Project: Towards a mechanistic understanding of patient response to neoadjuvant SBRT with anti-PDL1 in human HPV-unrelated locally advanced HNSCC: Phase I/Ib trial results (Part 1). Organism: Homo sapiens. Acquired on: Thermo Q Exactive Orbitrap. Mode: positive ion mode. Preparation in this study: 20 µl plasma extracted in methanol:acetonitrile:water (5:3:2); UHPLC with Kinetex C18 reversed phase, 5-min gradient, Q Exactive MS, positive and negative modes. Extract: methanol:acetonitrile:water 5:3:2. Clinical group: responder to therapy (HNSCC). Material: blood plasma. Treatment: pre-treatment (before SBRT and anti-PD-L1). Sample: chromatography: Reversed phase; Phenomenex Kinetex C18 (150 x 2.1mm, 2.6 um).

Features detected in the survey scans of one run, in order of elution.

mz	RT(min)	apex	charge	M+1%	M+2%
81.521	1.02	2.1e5	-	-	-
148.018	1.02	2.0e5	-	-	-
167.055	1.02	1.7e5	-	-	-
218.139	1.02	1.6e5	-	-	-
153.998	1.02	1.2e5	-	-	-
97.992	1.02	1.1e5	-	-	-
172.977	1.02	1.0e5	-	-	-
171.034	1.02	1.0e5	-	-	-
582.207	1.02	1.0e5	-	-	-
508.188	1.02	9.4e4	1	47	-
346.009	1.02	9.1e4	-	-	-
95.044	1.02	8.4e4	-	-	-
172.956	1.02	8.4e4	-	-	-
116.053	1.02	7.0e4	-	-	-
194.118	1.02	6.1e4	-	-	-
156.042	1.02	5.7e4	-	-	-
656.226	1.02	5.1e4	-	-	-
196.154	1.02	4.2e4	-	-	-
116.002	1.02	4.0e4	-	-	-
675.830	1.02	3.8e4	-	-	-
186.981	1.02	3.5e4	-	-	-
174.128	1.02	3.0e4	-	-	-
196.008	1.02	2.9e4	-	-	-
374.098	1.02	2.7e4	-	-	-
172.206	1.02	2.5e4	-	-	-
97.065	1.02	2.4e4	-	-	-
166.050	1.02	2.3e4	-	-	-
164.067	1.02	4.3e4	-	-	-
584.205	1.02	3.9e4	-	-	-
297.242	1.02	2.9e4	-	-	-
539.867	1.02	2.8e4	-	-	-
218.984	1.02	2.3e4	-	-	-
92.523	1.03	2.1e4	-	-	-
117.960	1.05	2.3e4	-	-	-
99.014	1.05	3.0e4	-	-	-
171.076	1.05	2.9e4	-	-	-
135.117	1.05	2.9e4	-	-	-
100.012	1.05	2.7e4	-	-	-
180.990	1.05	2.7e4	-	-	-
646.801	1.05	2.4e4	-	-	-
